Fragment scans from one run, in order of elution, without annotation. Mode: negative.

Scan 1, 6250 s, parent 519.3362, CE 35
strong (>30%): 503.389 502.440 501.397 475.360
medium (5-30%): 504.386 476.395 265.098
weak (<5%): 477.441

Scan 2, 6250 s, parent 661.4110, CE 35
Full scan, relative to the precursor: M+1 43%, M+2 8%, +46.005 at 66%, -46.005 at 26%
strong (>30%): 643.508 617.687 616.689
medium (5-30%): 645.427 642.654 641.085 633.395 627.631 615.447 614.841 605.748 603.672 601.702 599.629 597.218 593.226 581.682 564.945 561.626 557.416 449.322 445.179 274.934
weak (<5%): 625.195 602.861 591.673 583.688 339.243

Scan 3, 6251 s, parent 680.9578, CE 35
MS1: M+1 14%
strong (>30%): 663.700 662.563 636.139 620.573 331.197 281.057
medium (5-30%): 661.158 637.315 634.507 621.688 619.589 618.663 608.643 606.872 594.321 592.698 590.544 576.494 550.736 531.448 453.136 451.310 431.172 381.105 369.195 318.968 269.028 218.995

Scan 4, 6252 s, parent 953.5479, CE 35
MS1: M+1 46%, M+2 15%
strong (>30%): 937.826 699.523
medium (5-30%): 937.196

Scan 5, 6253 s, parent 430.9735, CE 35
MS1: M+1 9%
strong (>30%): 412.349 281.094 168.921
medium (5-30%): 415.340 413.379 394.285 269.262 177.949 161.860 160.877 159.953 159.060 143.866
weak (<5%): 386.337 146.001

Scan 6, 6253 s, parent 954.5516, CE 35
strong (>30%): 938.946 937.829 699.588
medium (5-30%): 700.566

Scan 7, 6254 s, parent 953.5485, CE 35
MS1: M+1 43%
strong (>30%): 937.834 699.680

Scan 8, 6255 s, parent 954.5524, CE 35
strong (>30%): 938.900 937.862 699.669
medium (5-30%): 700.769

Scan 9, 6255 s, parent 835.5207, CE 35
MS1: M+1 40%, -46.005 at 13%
strong (>30%): 820.648 819.725 817.745 816.644 790.737 774.703 581.381
medium (5-30%): 818.662 805.621 800.746 799.566 791.828 789.543 781.202 779.378 777.549 775.572 773.693 757.414 748.480 747.615 746.904 731.134 717.792 699.442 663.595 564.993 508.984

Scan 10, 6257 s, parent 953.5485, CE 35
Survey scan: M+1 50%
strong (>30%): 937.915 699.580

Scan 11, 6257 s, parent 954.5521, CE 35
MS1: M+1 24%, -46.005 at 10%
strong (>30%): 937.834 699.665
medium (5-30%): 938.929 700.624

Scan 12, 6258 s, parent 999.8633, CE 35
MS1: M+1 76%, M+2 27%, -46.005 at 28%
strong (>30%): 984.088 983.474 957.717 941.625 940.245 936.170 901.949 869.812 696.638 613.959
medium (5-30%): 984.873 969.415 961.858 955.616 913.958 899.900 889.571 887.510 827.015 731.583 693.811 513.848 446.985 372.884

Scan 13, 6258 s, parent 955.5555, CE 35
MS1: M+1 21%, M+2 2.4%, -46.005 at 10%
strong (>30%): 938.855 700.634
medium (5-30%): 939.935 701.665 699.736

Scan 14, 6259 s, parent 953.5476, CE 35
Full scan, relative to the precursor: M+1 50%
strong (>30%): 938.783 700.614
medium (5-30%): 939.937 701.645 699.536

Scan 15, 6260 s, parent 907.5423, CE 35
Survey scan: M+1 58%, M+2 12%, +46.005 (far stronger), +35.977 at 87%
strong (>30%): 891.973 890.983 889.797 879.497 872.176 863.898 835.642 803.734 763.776 705.531 701.500 671.647 644.996 593.629 592.579 585.673 577.624 554.842
medium (5-30%): 888.858 845.960 819.809 798.191 793.466 789.835 624.844 609.705 605.606 379.342

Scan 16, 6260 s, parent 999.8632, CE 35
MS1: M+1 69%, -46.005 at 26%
strong (>30%): 983.417
medium (5-30%): 984.030 981.721 965.485 957.816 955.790 941.506 939.762 873.468 820.786 801.609 761.761 748.005 737.936 729.233 659.069 631.808 545.402 540.100
weak (<5%): 373.242

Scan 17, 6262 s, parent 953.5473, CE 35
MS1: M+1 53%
strong (>30%): 938.787 700.647
medium (5-30%): 939.817 699.735

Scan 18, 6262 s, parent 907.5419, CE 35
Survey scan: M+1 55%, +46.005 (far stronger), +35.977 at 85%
strong (>30%): 887.017 878.386 867.986 863.561 846.010 833.827 831.636 819.565 817.485 787.464 763.746 761.034 735.953 721.752 685.791 663.323 653.393 625.322 521.675
medium (5-30%): 877.250 875.935 854.168 852.925 849.114 847.988 803.202 665.908 493.692

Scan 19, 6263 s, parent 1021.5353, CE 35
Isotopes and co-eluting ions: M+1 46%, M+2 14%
strong (>30%): 1005.880 985.692 954.012 849.989 768.736 767.732
medium (5-30%): 977.803 947.953 936.632 762.737 591.717 579.575

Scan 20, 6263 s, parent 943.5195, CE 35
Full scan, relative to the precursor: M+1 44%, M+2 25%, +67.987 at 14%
strong (>30%): 926.828 925.735 688.889
medium (5-30%): 907.008 903.015 899.904 893.281 884.331 878.658 859.669 847.816 819.793 789.600 748.041 731.957 703.915 695.860 690.635 689.545 687.717 675.068 657.010 647.479 629.115 541.798 521.351 397.318 378.970

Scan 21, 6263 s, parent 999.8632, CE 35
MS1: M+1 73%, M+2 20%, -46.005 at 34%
strong (>30%): 983.662 971.766 957.827 632.144 507.497
medium (5-30%): 984.539 982.165 965.958 958.464 942.042 941.389 929.760 914.863 871.302 853.745 839.915 743.862 645.713 543.400 501.162

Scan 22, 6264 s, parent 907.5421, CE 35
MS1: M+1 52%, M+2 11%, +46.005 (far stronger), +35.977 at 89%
strong (>30%): 891.609 890.796 889.894 875.672 860.639 848.176 845.699 745.634 739.994 679.642 669.479 590.806 581.701 519.820 399.275
medium (5-30%): 877.854 864.612 863.893 807.903 793.948 723.688 702.943 695.701 681.476 665.736 645.079 621.658 593.569

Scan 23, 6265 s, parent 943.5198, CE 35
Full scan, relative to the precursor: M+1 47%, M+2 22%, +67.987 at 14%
strong (>30%): 927.060 925.915 925.013 885.882 884.071 881.832 863.504 843.677 826.776 804.843 723.952 705.458 656.915
medium (5-30%): 928.102 915.414 899.751 868.958 771.642 762.067 720.033 675.448 647.185 561.435 361.131 293.094

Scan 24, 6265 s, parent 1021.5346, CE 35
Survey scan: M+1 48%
strong (>30%): 1004.831 1003.735 1001.766 943.678 915.875 908.467 867.751 749.812 702.541
medium (5-30%): 1006.649 961.389 959.594 937.675 903.653 579.358 570.312

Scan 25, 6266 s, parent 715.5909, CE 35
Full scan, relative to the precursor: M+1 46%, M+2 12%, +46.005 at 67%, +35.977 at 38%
strong (>30%): 699.678 461.411

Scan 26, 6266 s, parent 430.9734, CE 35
strong (>30%): 412.239
medium (5-30%): 415.296 413.326 397.075 394.232 281.017 177.945 168.960 161.879 159.947
weak (<5%): 231.099 160.858

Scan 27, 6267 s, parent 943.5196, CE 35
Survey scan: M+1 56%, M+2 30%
strong (>30%): 925.547 687.342
medium (5-30%): 943.515 926.901 913.786 907.996 906.753 899.980 898.025 881.988 854.987 854.094 703.873 691.666 690.782 675.207 657.245 613.190 397.131 379.185 344.192
weak (<5%): 676.717 647.081 630.705 414.966

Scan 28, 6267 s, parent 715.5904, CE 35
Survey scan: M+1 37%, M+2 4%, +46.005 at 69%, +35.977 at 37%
strong (>30%): 699.601 461.320

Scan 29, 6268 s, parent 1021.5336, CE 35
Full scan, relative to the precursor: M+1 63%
strong (>30%): 1005.747 1003.887 1001.969 961.632 959.575 955.031 942.070 920.604 917.819 764.352 741.714 735.674 579.533 564.632 406.952
medium (5-30%): 972.905 779.602 765.518 689.662 683.516 631.189

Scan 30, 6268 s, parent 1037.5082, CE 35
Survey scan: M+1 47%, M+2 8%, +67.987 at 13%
strong (>30%): 1019.077 923.658 821.685 820.415 814.363 797.845 767.426 743.974 677.667 597.406 514.394
medium (5-30%): 1022.969 994.139 978.002 915.845 850.672 833.462 784.448 751.700 683.554 630.851

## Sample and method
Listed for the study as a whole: Petroselinum crispum, blank sample
Acquired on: LTQ-FT (Thermo Fisher Scientific)
This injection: tissue: shoot; organism: Petroselinum crispum; cultivar: Paramount; treatment: greenhouse grown
Project: LC-MS analysis of parsley
Repository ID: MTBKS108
